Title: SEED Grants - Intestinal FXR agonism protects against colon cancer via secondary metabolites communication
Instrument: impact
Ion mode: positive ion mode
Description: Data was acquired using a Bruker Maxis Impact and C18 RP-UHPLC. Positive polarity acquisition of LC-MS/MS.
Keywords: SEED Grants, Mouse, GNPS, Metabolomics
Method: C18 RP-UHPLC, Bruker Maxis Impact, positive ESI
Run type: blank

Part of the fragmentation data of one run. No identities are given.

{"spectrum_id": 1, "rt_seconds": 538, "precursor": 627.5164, "msms": {"157.133": 1000,"429.311": 238,"215.180": 231,"371.265": 219,"233.190": 187,"175.144": 178,"115.084": 144,"353.253": 133,"117.100": 122,"487.353": 108,"295.209": 104,"411.305": 96,"97.071": 64,"158.137": 62,"469.346": 62,"291.234": 58,"99.090": 53,"545.409": 53,"621.457": 49,"273.221": 46,"563.413": 45,"585.433": 43}}

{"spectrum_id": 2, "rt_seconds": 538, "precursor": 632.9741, "msms": {"632.974": 1000,"157.133": 46,"371.267": 22,"429.312": 21,"215.179": 16,"353.253": 14,"158.137": 14,"611.447": 13,"611.952": 12,"115.082": 9,"295.211": 8,"487.359": 7}}

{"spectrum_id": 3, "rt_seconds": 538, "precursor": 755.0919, "msms": {"233.190": 1000,"117.099": 993,"175.146": 913,"389.277": 496,"447.322": 416,"291.235": 380,"313.220": 377,"563.418": 310,"505.370": 262,"429.310": 255,"176.149": 242,"331.230": 239,"737.553": 221,"621.455": 194,"679.504": 193,"186.138": 192,"157.134": 176,"487.360": 156,"371.273": 152,"255.169": 132,"719.539": 125,"545.405": 120}}

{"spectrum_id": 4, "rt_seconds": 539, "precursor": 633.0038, "msms": {"633.004": 1000,"157.140": 37,"429.333": 23,"611.474": 21,"295.224": 15,"611.980": 15,"371.285": 14,"487.378": 12,"115.089": 12,"411.321": 10,"353.271": 10,"158.145": 9,"430.339": 9,"469.371": 8,"621.490": 8,"215.192": 8}}

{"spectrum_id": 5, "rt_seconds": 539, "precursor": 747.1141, "msms": {"175.153": 1000,"233.200": 991,"117.105": 903,"447.346": 450,"505.391": 344,"621.494": 330,"389.298": 319,"115.088": 300,"371.283": 269,"737.588": 254,"157.141": 247,"390.302": 234,"679.537": 230,"331.248": 219,"563.438": 213,"313.232": 195,"487.383": 184,"719.584": 166,"215.189": 152,"545.424": 136,"564.441": 132,"661.524": 132}}

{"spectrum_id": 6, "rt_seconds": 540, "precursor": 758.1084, "msms": {"758.108": 1000,"117.104": 62,"505.394": 60,"175.151": 57,"233.201": 54,"313.234": 49,"621.490": 48,"563.441": 42,"447.348": 41,"756.600": 39,"389.298": 35,"448.351": 34,"679.538": 30,"737.587": 23,"506.396": 21,"429.330": 20,"622.500": 17,"371.286": 16,"680.536": 15,"291.250": 14,"255.187": 14,"186.145": 14}}

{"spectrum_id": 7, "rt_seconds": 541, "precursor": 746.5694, "msms": {"175.143": 1000,"389.272": 984,"115.082": 954,"117.097": 902,"447.318": 867,"563.412": 846,"233.188": 837,"313.215": 676,"331.227": 427,"621.454": 425,"429.310": 410,"737.542": 399,"679.504": 393,"371.262": 365,"505.361": 352,"255.169": 269,"448.324": 258,"545.399": 251,"487.351": 236,"215.179": 231,"680.498": 212,"291.234": 196}}

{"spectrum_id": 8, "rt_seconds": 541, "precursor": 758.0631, "msms": {"758.063": 1000,"756.550": 102,"447.320": 96,"117.099": 67,"389.274": 63,"621.460": 60,"679.496": 52,"563.406": 50,"505.365": 50,"233.184": 38,"175.142": 33,"255.170": 32,"331.227": 30,"313.214": 26,"680.502": 26,"371.260": 26,"429.310": 25,"157.133": 22,"448.324": 22,"115.083": 19,"738.546": 18,"487.354": 18}}

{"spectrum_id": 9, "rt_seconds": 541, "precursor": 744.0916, "msms": {"117.098": 1000,"175.143": 841,"115.082": 745,"233.191": 448,"505.360": 439,"679.495": 414,"157.128": 345,"255.175": 323,"737.543": 312,"621.449": 301,"447.319": 297,"389.275": 288,"563.407": 245,"331.228": 234,"741.533": 207,"742.531": 206,"561.394": 189,"742.184": 165,"295.124": 163,"313.209": 159,"215.180": 157,"291.233": 157}}

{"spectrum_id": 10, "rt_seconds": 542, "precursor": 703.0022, "msms": {"157.122": 1000,"215.167": 326,"527.370": 289,"295.109": 277,"115.077": 258,"117.093": 210,"87.046": 205,"203.129": 177,"144.078": 154,"428.248": 145,"99.080": 131,"545.354": 130,"371.236": 129,"429.272": 126,"189.114": 122,"535.348": 122,"681.429": 121,"563.329": 118,"295.190": 117,"157.093": 113}}

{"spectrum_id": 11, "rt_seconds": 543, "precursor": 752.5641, "msms": {"175.133": 1000,"505.335": 639,"117.095": 615,"389.253": 424,"679.459": 420,"563.380": 368,"447.293": 363,"331.205": 330,"157.122": 284,"233.179": 256,"737.506": 244,"561.355": 212,"387.232": 211,"115.076": 201,"621.429": 190,"291.217": 181,"97.066": 162,"255.152": 146,"564.384": 144,"390.259": 141,"313.211": 138,"506.339": 138}}

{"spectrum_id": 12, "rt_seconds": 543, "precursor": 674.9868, "msms": {"157.121": 1000,"117.092": 729,"132.109": 505,"131.108": 486,"371.240": 481,"115.073": 417,"297.123": 367,"233.172": 357,"189.145": 329,"607.400": 312,"429.276": 307,"115.095": 293,"487.337": 291,"665.432": 283,"389.259": 281,"327.211": 274,"371.845": 269,"649.365": 269,"545.360": 267,"131.127": 262,"86.097": 260,"591.351": 252}}

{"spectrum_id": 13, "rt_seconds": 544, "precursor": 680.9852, "msms": {"157.121": 1000,"677.967": 635,"678.464": 374,"677.461": 272,"175.138": 207,"115.077": 189,"622.035": 188,"158.125": 184,"585.389": 167,"678.111": 154,"371.241": 152,"434.291": 148,"679.478": 144,"89.071": 138,"601.390": 138,"678.787": 138,"476.352": 130,"117.093": 119,"429.281": 113,"607.424": 109,"469.323": 105,"487.327": 105}}

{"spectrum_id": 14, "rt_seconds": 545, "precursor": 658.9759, "msms": {"157.123": 1000,"371.241": 423,"429.280": 387,"215.167": 333,"487.322": 250,"115.078": 215,"117.093": 171,"545.369": 157,"295.189": 154,"353.233": 153,"273.201": 148,"158.127": 127,"175.134": 125,"233.175": 116,"430.298": 115,"585.400": 106,"505.336": 103,"527.360": 102,"255.154": 100,"640.427": 97,"97.065": 88,"313.208": 80}}

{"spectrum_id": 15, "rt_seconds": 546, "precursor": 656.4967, "msms": {"157.123": 1000,"215.164": 564,"117.091": 302,"233.176": 270,"429.284": 262,"115.075": 260,"371.240": 200,"175.132": 185,"313.198": 160,"487.325": 137,"295.192": 128,"643.440": 126,"411.275": 119,"353.232": 102,"654.940": 100,"99.081": 97,"159.129": 92,"234.179": 86,"545.365": 78,"158.127": 77,"273.206": 77,"527.362": 76}}

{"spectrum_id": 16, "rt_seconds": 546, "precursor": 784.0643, "msms": {"175.133": 1000,"117.092": 981,"233.176": 750,"389.250": 367,"505.337": 309,"255.156": 273,"621.422": 266,"313.199": 255,"291.217": 249,"447.297": 229,"487.326": 223,"563.382": 216,"234.178": 204,"737.511": 193,"186.126": 185,"118.094": 169,"503.321": 166,"99.084": 159,"429.284": 140,"371.245": 137,"679.467": 130,"545.363": 127}}

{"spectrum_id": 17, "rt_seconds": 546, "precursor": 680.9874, "msms": {"157.124": 1000,"678.456": 354,"429.287": 304,"215.164": 239,"487.322": 227,"371.241": 213,"117.093": 199,"175.128": 196,"545.366": 189,"158.127": 183,"678.770": 180,"469.306": 152,"527.369": 149,"273.203": 140,"295.188": 138,"677.973": 137,"603.407": 125,"353.228": 119,"99.081": 112,"103.078": 102,"209.023": 98,"622.043": 96}}

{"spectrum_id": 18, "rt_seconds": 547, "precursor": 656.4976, "msms": {"157.123": 1000,"215.165": 283,"429.286": 175,"371.245": 167,"115.078": 153,"175.134": 147,"117.093": 147,"233.176": 130,"487.331": 99,"353.233": 95,"158.127": 71,"411.274": 62,"291.215": 61,"295.191": 60,"545.371": 60,"216.168": 57,"585.404": 44,"331.246": 44,"273.208": 42,"469.318": 39,"99.084": 39,"527.361": 37}}

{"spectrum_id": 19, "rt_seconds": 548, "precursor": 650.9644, "msms": {"157.124": 1000,"429.283": 304,"115.077": 291,"215.166": 223,"371.243": 218,"295.187": 165,"117.092": 161,"99.082": 135,"353.234": 128,"233.177": 118,"175.133": 104,"527.358": 97,"411.270": 91,"158.127": 89,"469.322": 84,"487.327": 81,"430.288": 76,"372.246": 64,"603.415": 60,"545.369": 57,"255.159": 53,"585.408": 53}}

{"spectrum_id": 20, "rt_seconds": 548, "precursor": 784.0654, "msms": {"175.134": 1000,"117.093": 892,"233.175": 659,"389.254": 337,"447.296": 299,"505.337": 289,"737.511": 253,"621.426": 232,"291.222": 222,"563.383": 197,"255.160": 195,"371.245": 181,"313.200": 176,"157.122": 157,"331.212": 152,"115.077": 143,"622.427": 137,"679.466": 112,"545.374": 111,"118.096": 110,"234.181": 110,"429.282": 107}}

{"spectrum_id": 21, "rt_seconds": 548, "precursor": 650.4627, "msms": {"157.124": 1000,"371.243": 292,"429.286": 277,"117.092": 262,"115.077": 232,"215.166": 229,"353.233": 186,"487.327": 169,"175.134": 156,"233.176": 125,"158.127": 120,"585.401": 113,"99.082": 110,"295.189": 107,"545.369": 104,"469.316": 101,"527.356": 98,"411.273": 87,"603.414": 82,"430.291": 76,"488.334": 72,"643.446": 70}}

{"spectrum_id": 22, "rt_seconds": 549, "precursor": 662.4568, "msms": {"662.457": 1000,"157.123": 79,"640.429": 37,"371.240": 33,"429.283": 26,"487.329": 25,"353.233": 22,"115.076": 21,"215.165": 20,"660.441": 19,"640.934": 18,"372.246": 15,"295.191": 15}}

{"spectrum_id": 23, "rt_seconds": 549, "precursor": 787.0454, "msms": {"787.045": 1000,"117.092": 64,"389.254": 58,"175.132": 58,"447.296": 57,"505.338": 51,"621.424": 45,"563.381": 42,"785.535": 40,"233.177": 37,"371.239": 34,"679.468": 29,"737.511": 27,"313.204": 24,"331.209": 22,"291.218": 21,"680.476": 17,"390.256": 17,"738.516": 16,"157.123": 16,"176.138": 15,"255.161": 15}}

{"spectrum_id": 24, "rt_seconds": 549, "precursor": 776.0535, "msms": {"175.135": 1000,"117.092": 943,"621.423": 683,"233.177": 640,"447.296": 596,"389.254": 592,"505.334": 450,"313.199": 401,"563.383": 399,"679.466": 354,"157.121": 331,"331.209": 326,"291.215": 307,"115.075": 271,"487.327": 249,"390.255": 238,"737.499": 201,"429.280": 198,"176.139": 196,"371.245": 194,"564.374": 186,"445.285": 174}}

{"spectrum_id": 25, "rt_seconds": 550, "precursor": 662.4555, "msms": {"662.456": 1000,"157.124": 90,"660.445": 79,"660.944": 41,"353.234": 33,"429.281": 31,"295.191": 25,"371.240": 24,"640.443": 18,"527.357": 18,"115.074": 16,"487.329": 16,"389.257": 14,"640.930": 14,"603.413": 14,"158.127": 14}}

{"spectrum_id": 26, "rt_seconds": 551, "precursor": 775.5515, "msms": {"175.135": 1000,"117.092": 934,"233.175": 840,"447.291": 830,"389.251": 828,"679.458": 578,"157.124": 529,"505.337": 515,"563.380": 494,"115.076": 390,"621.423": 390,"291.216": 363,"737.512": 326,"313.197": 310,"445.280": 292,"331.214": 264,"255.156": 237,"506.340": 227,"619.400": 208,"564.380": 206,"487.322": 197,"118.094": 194}}

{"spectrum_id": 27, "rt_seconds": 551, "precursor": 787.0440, "msms": {"787.045": 1000,"785.534": 123,"447.294": 94,"563.378": 82,"389.253": 81,"621.423": 74,"679.466": 73,"505.336": 72,"117.091": 72,"175.132": 71,"233.177": 58,"313.199": 42,"737.504": 39,"390.255": 34,"622.419": 34,"331.209": 33,"738.505": 30,"506.343": 30,"371.240": 30,"448.301": 29,"487.326": 28,"680.475": 28}}

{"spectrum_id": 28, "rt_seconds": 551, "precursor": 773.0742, "msms": {"117.092": 1000,"175.134": 750,"115.076": 722,"233.176": 641,"389.251": 364,"621.420": 335,"505.339": 334,"563.379": 333,"173.117": 315,"157.123": 304,"770.504": 231,"331.215": 221,"447.301": 210,"313.203": 181,"679.457": 175,"371.238": 174,"737.514": 173,"390.249": 144,"503.327": 140,"619.407": 138,"445.278": 136,"771.523": 129}}

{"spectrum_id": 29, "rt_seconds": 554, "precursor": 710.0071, "msms": {"157.122": 1000,"706.987": 591,"115.077": 537,"175.133": 519,"706.490": 399,"707.990": 336,"117.092": 301,"295.191": 299,"215.164": 287,"371.245": 287,"233.179": 272,"357.143": 259,"487.318": 253,"429.285": 232,"411.277": 211,"430.282": 201,"353.229": 194,"133.087": 163,"707.488": 163,"273.209": 162,"708.496": 146,"255.152": 140}}

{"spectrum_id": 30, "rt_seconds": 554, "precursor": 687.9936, "msms": {"157.123": 1000,"215.164": 534,"233.174": 522,"115.077": 372,"371.242": 347,"429.280": 307,"273.209": 273,"81.071": 195,"353.236": 184,"411.273": 181,"313.197": 179,"117.093": 165,"563.383": 165,"175.134": 156,"158.125": 148,"684.470": 143,"684.982": 126,"295.182": 114,"133.088": 112,"469.309": 104,"430.314": 99,"684.759": 95}}

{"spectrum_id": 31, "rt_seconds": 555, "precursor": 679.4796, "msms": {"157.122": 1000,"371.243": 299,"117.091": 260,"215.164": 252,"429.281": 230,"115.075": 223,"233.176": 211,"295.187": 159,"487.330": 152,"273.209": 125,"545.360": 120,"527.359": 109,"469.316": 103,"99.082": 102,"175.134": 100,"430.287": 98,"411.273": 80,"353.229": 79,"158.128": 78,"313.197": 74,"585.400": 68,"234.181": 65}}

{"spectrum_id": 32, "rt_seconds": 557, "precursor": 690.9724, "msms": {"690.972": 1000,"157.123": 52,"429.282": 19,"215.166": 19,"371.241": 15,"295.189": 14,"353.230": 14,"115.076": 11,"669.447": 11,"669.946": 10,"487.323": 9,"411.272": 8,"99.083": 8,"679.460": 8,"158.125": 7,"585.403": 7,"372.243": 7}}

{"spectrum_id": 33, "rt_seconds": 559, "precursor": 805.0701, "msms": {"117.092": 1000,"389.250": 640,"505.334": 638,"233.174": 634,"175.132": 632,"679.461": 478,"447.293": 462,"157.121": 421,"621.418": 385,"563.379": 338,"291.216": 242,"737.507": 233,"115.076": 232,"680.465": 230,"331.207": 221,"313.199": 213,"255.154": 193,"371.244": 175,"795.535": 174,"99.081": 160,"564.378": 155,"677.447": 150}}

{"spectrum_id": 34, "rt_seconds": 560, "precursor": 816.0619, "msms": {"816.062": 1000,"814.547": 111,"175.133": 101,"505.335": 84,"621.417": 79,"389.248": 74,"447.292": 73,"737.503": 63,"563.375": 61,"679.460": 57,"117.091": 53,"331.207": 44,"795.546": 37,"233.175": 36,"313.200": 28,"115.075": 26,"622.426": 25,"157.121": 23,"564.380": 23,"738.512": 21,"448.292": 21,"506.332": 20}}

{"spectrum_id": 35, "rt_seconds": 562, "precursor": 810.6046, "msms": {"115.076": 1000,"505.334": 808,"175.134": 791,"233.174": 748,"447.296": 703,"563.375": 703,"389.248": 560,"621.416": 540,"679.456": 498,"313.196": 487,"117.091": 479,"795.546": 409,"737.503": 295,"291.217": 286,"448.292": 277,"157.125": 260,"371.245": 236,"680.469": 233,"445.272": 228,"387.233": 212,"503.316": 199,"620.409": 198}}

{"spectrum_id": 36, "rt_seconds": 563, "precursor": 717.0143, "msms": {"157.123": 1000,"215.163": 313,"429.282": 229,"117.090": 174,"371.240": 171,"233.173": 148,"487.320": 141,"175.132": 135,"295.189": 132,"115.075": 129,"527.360": 129,"545.367": 111,"713.988": 101,"411.269": 89,"353.230": 72,"621.424": 71,"585.391": 67,"176.134": 62,"469.314": 61,"714.513": 60,"447.297": 59,"97.068": 59}}

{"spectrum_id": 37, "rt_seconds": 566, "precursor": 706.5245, "msms": {"157.122": 1000,"233.174": 282,"215.163": 232,"115.076": 225,"117.092": 192,"429.284": 183,"371.240": 178,"175.133": 133,"487.325": 95,"527.358": 88,"469.317": 76,"295.187": 72,"545.363": 71,"353.233": 64,"158.124": 56,"585.401": 55,"99.082": 53,"291.215": 51,"411.270": 49,"255.154": 48,"273.207": 45,"372.249": 43}}

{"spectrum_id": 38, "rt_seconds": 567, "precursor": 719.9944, "msms": {"719.994": 1000,"157.122": 68,"215.165": 27,"429.284": 22,"371.241": 22,"115.076": 16,"206.141": 14,"353.228": 12,"158.126": 11,"487.328": 10,"295.187": 9,"411.270": 8,"430.286": 8,"273.208": 8,"698.468": 8,"545.364": 7,"313.200": 7}}

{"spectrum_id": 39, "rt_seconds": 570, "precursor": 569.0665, "msms": {"389.254": 1000,"563.379": 721,"447.295": 679,"505.337": 448,"371.238": 426,"313.202": 395,"564.380": 326,"438.285": 320,"487.326": 291,"545.358": 258,"387.230": 248,"390.257": 214,"175.129": 210,"503.315": 197,"445.282": 195,"115.075": 194,"233.174": 193,"467.313": 193,"506.337": 179,"429.288": 178,"380.250": 173,"273.171": 170}}

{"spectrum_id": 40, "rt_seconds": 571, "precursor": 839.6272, "msms": {"117.092": 1000,"447.294": 950,"233.175": 885,"175.134": 832,"621.424": 792,"505.332": 755,"679.464": 750,"563.377": 741,"737.504": 668,"389.250": 651,"115.077": 646,"795.543": 492,"291.216": 421,"157.122": 347,"313.198": 339,"561.364": 273,"680.465": 270,"371.241": 224,"445.277": 208,"503.312": 199,"97.065": 189,"793.537": 188}}

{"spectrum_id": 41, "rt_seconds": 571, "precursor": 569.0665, "msms": {"447.295": 1000,"313.201": 744,"505.332": 597,"255.151": 588,"467.311": 482,"389.250": 452,"563.387": 410,"438.287": 403,"157.121": 359,"115.075": 303,"380.749": 302,"332.208": 293,"380.251": 292,"564.383": 261,"387.232": 241,"282.280": 236,"331.207": 234,"273.186": 231,"284.298": 231,"429.290": 228,"311.295": 225,"175.135": 215}}

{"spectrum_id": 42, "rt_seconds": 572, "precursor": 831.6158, "msms": {"829.558": 1000,"830.063": 886,"117.091": 399,"233.175": 391,"175.131": 329,"115.076": 323,"389.253": 277,"505.335": 248,"748.508": 221,"447.294": 203,"157.122": 199,"749.027": 190,"291.215": 172,"795.540": 172,"621.416": 166,"679.463": 141,"737.504": 138,"563.382": 136,"793.521": 129,"309.228": 126,"564.386": 109,"738.517": 96}}

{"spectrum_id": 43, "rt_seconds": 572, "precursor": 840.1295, "msms": {"175.132": 1000,"621.417": 797,"679.464": 713,"233.175": 629,"447.294": 584,"389.250": 570,"505.330": 526,"117.094": 513,"115.077": 477,"563.376": 474,"737.506": 416,"680.463": 385,"313.198": 365,"291.214": 365,"173.117": 346,"622.425": 328,"157.124": 322,"795.544": 319,"331.207": 260,"215.166": 227,"796.552": 192,"445.281": 177}}

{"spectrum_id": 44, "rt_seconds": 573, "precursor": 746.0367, "msms": {"157.123": 1000,"215.164": 270,"371.244": 184,"429.280": 155,"233.176": 151,"175.134": 121,"487.325": 102,"99.082": 100,"206.142": 98,"353.231": 98,"177.118": 81,"117.088": 77,"115.077": 77,"743.003": 71,"527.357": 65,"295.187": 61,"273.206": 60,"469.314": 50,"585.397": 49,"158.127": 49,"331.252": 49,"216.168": 49}}

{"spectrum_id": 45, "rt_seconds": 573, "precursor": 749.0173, "msms": {"749.016": 1000,"157.123": 96,"429.284": 36,"371.242": 28,"115.076": 26,"215.165": 24,"353.230": 18,"469.315": 15,"99.079": 15,"487.328": 14,"295.189": 14,"545.361": 13,"488.334": 11,"158.129": 11,"679.458": 11,"737.501": 10,"313.197": 10,"585.413": 9,"233.176": 9,"206.138": 9,"175.130": 8,"643.438": 8}}

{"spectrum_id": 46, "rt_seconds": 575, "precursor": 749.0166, "msms": {"749.017": 1000,"157.123": 70,"215.165": 29,"429.285": 24,"371.243": 23,"487.329": 13,"158.126": 11,"115.076": 10,"206.138": 10,"545.366": 10,"353.234": 9,"295.189": 9,"747.507": 8,"527.359": 8,"469.318": 8,"233.171": 7,"603.414": 7,"273.206": 7,"585.397": 7,"679.464": 7,"177.119": 7,"235.160": 6}}

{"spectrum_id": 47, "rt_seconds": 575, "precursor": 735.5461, "msms": {"157.123": 1000,"215.165": 249,"233.175": 224,"429.284": 168,"117.091": 159,"115.076": 154,"175.133": 148,"371.240": 115,"487.329": 104,"353.234": 79,"99.082": 68,"527.360": 65,"273.206": 64,"585.400": 64,"469.316": 53,"430.284": 53,"411.272": 53,"295.189": 51,"291.219": 49,"603.413": 48,"545.366": 47,"643.436": 44}}

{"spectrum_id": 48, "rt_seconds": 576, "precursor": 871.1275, "msms": {"175.133": 1000,"233.176": 833,"117.092": 803,"679.464": 458,"447.295": 415,"621.423": 383,"389.253": 375,"737.505": 367,"563.382": 347,"505.337": 344,"795.547": 336,"291.218": 334,"115.076": 290,"186.124": 230,"853.595": 220,"313.198": 217,"255.156": 203,"331.209": 198,"157.124": 186,"487.324": 166,"215.143": 164,"371.244": 160}}

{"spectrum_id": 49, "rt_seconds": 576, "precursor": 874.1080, "msms": {"874.106": 1000,"563.376": 74,"872.596": 71,"175.134": 71,"233.175": 65,"447.294": 61,"117.092": 55,"389.253": 51,"621.422": 47,"737.501": 46,"679.464": 46,"505.338": 44,"853.590": 37,"795.549": 33,"291.216": 31,"313.203": 31,"115.076": 30,"564.381": 25,"680.469": 23,"738.509": 22,"622.424": 20,"796.548": 19}}

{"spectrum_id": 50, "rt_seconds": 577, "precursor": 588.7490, "msms": {"447.296": 1000,"389.255": 839,"563.380": 635,"505.333": 603,"313.201": 486,"371.243": 449,"233.174": 448,"117.091": 421,"175.135": 390,"429.284": 377,"561.364": 336,"496.330": 300,"545.368": 286,"331.212": 271,"467.300": 267,"506.335": 232,"409.272": 230,"438.291": 208,"115.077": 183}}

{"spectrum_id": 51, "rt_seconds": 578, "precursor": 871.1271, "msms": {"175.134": 1000,"233.174": 979,"117.092": 895,"679.463": 681,"505.336": 656,"447.295": 609,"563.378": 590,"389.253": 542,"795.549": 516,"621.420": 497,"737.506": 426,"115.076": 383,"186.124": 366,"853.591": 355,"313.200": 328,"331.211": 274,"157.124": 243,"291.217": 204,"738.504": 202,"255.158": 192,"680.462": 186,"371.241": 184}}

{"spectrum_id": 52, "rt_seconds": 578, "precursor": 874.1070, "msms": {"874.107": 1000,"621.421": 84,"447.296": 78,"872.593": 72,"389.252": 68,"679.462": 67,"505.336": 66,"175.133": 62,"737.507": 61,"117.092": 61,"563.384": 54,"233.176": 53,"795.546": 53,"186.125": 45,"853.592": 40,"331.209": 37,"622.421": 33,"796.553": 32,"680.471": 30,"291.218": 27,"564.384": 27,"738.507": 25}}

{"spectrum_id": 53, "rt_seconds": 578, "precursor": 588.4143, "msms": {"447.295": 1000,"389.250": 586,"505.336": 574,"563.388": 467,"313.198": 412,"175.134": 361,"409.263": 287,"331.210": 287,"371.246": 276,"117.091": 265,"390.255": 248,"429.284": 225,"255.158": 217,"233.176": 208,"467.312": 208,"496.333": 195,"438.290": 194,"448.295": 163,"99.081": 149,"525.357": 147,"506.339": 117}}

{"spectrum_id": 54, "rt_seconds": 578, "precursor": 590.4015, "msms": {"590.403": 1000,"447.294": 131,"563.379": 107,"389.256": 73,"505.338": 72,"506.344": 61,"313.198": 58,"331.208": 50,"380.249": 49,"117.091": 44,"175.134": 43,"255.160": 35,"525.352": 33,"467.316": 32,"390.255": 31,"438.286": 31,"233.172": 29,"371.245": 27,"429.283": 26,"564.383": 25,"186.126": 25,"545.371": 24}}

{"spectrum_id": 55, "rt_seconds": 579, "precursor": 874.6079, "msms": {"874.609": 1000,"872.595": 217,"873.098": 150,"505.337": 124,"621.421": 110,"563.379": 109,"447.296": 108,"117.092": 105,"679.463": 91,"175.133": 82,"389.253": 81,"738.505": 72,"737.510": 68,"233.177": 58,"115.077": 57,"853.584": 56,"506.346": 54,"622.427": 52,"680.463": 52,"795.548": 52,"564.378": 48,"796.548": 47}}

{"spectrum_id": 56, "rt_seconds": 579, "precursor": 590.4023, "msms": {"590.403": 1000,"389.252": 189,"505.339": 160,"563.377": 131,"447.292": 116,"371.238": 67,"313.205": 63,"564.385": 57,"525.353": 56,"331.211": 54,"380.247": 50,"438.290": 45,"409.260": 43,"467.308": 42,"175.135": 35,"496.330": 34,"448.300": 33,"429.288": 30,"409.768": 30,"496.830": 29,"445.274": 29,"506.343": 29}}

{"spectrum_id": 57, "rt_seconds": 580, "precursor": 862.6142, "msms": {"117.092": 1000,"175.134": 943,"447.293": 849,"389.255": 836,"737.510": 699,"233.174": 691,"621.427": 640,"679.461": 622,"859.585": 604,"563.379": 586,"115.077": 551,"157.124": 518,"859.084": 509,"795.547": 494,"853.589": 482,"505.336": 406,"858.581": 291,"561.365": 260,"564.385": 238,"291.220": 224,"487.320": 190,"255.158": 190}}

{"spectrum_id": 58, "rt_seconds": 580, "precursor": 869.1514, "msms": {"175.134": 1000,"233.176": 808,"117.092": 770,"621.420": 729,"679.464": 726,"447.294": 705,"505.335": 687,"389.252": 662,"563.379": 614,"737.504": 485,"795.549": 455,"115.076": 423,"157.121": 419,"291.216": 365,"853.593": 335,"331.208": 313,"186.125": 265,"680.469": 261,"622.429": 257,"313.200": 241,"387.236": 217,"738.511": 208}}

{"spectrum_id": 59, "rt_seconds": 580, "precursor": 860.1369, "msms": {"858.579": 1000,"175.134": 464,"737.506": 388,"115.077": 374,"233.177": 373,"117.093": 318,"157.122": 291,"291.221": 278,"563.382": 266,"447.290": 247,"505.337": 240,"778.046": 235,"777.522": 218,"621.425": 212,"679.463": 199,"857.568": 161,"778.545": 143,"603.409": 128,"133.089": 113,"389.254": 112,"197.116": 102,"795.554": 97}}

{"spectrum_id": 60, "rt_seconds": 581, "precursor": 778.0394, "msms": {"778.039": 1000,"157.123": 101,"355.070": 52,"371.243": 43,"411.270": 31,"371.104": 30,"299.063": 29,"775.193": 28,"429.283": 27,"215.166": 26,"233.174": 26,"359.029": 25,"775.527": 25,"223.064": 25,"353.234": 20,"775.852": 19,"487.331": 18,"527.362": 17,"255.154": 16,"341.015": 16,"356.070": 15,"115.079": 15}}

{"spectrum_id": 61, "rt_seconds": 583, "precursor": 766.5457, "msms": {"157.123": 1000,"215.164": 270,"233.174": 267,"429.283": 203,"371.240": 196,"117.092": 192,"115.076": 180,"175.133": 146,"353.232": 145,"487.327": 118,"99.082": 103,"158.126": 90,"527.356": 87,"411.270": 75,"273.207": 73,"469.311": 64,"295.189": 62,"545.369": 60,"291.215": 52,"372.244": 52,"585.402": 47,"719.481": 42}}

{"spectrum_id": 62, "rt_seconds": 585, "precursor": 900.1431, "msms": {"175.133": 1000,"117.092": 752,"233.175": 734,"447.292": 493,"291.217": 409,"389.252": 393,"679.461": 374,"621.418": 361,"563.377": 337,"505.335": 328,"737.500": 312,"115.076": 256,"157.122": 229,"795.542": 216,"313.200": 200,"186.124": 168,"371.235": 163,"331.210": 161,"853.590": 154,"738.505": 149,"429.281": 148,"445.278": 135}}

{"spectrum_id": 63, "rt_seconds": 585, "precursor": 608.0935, "msms": {"447.292": 1000,"505.335": 510,"563.374": 501,"175.133": 469,"389.252": 465,"117.091": 338,"313.200": 332,"487.322": 319,"438.288": 319,"448.297": 271,"371.240": 270,"233.175": 254,"380.245": 234,"331.208": 201,"291.213": 200,"390.254": 181,"186.126": 179,"409.261": 175,"342.219": 173,"467.807": 161,"603.410": 161,"564.383": 156}}
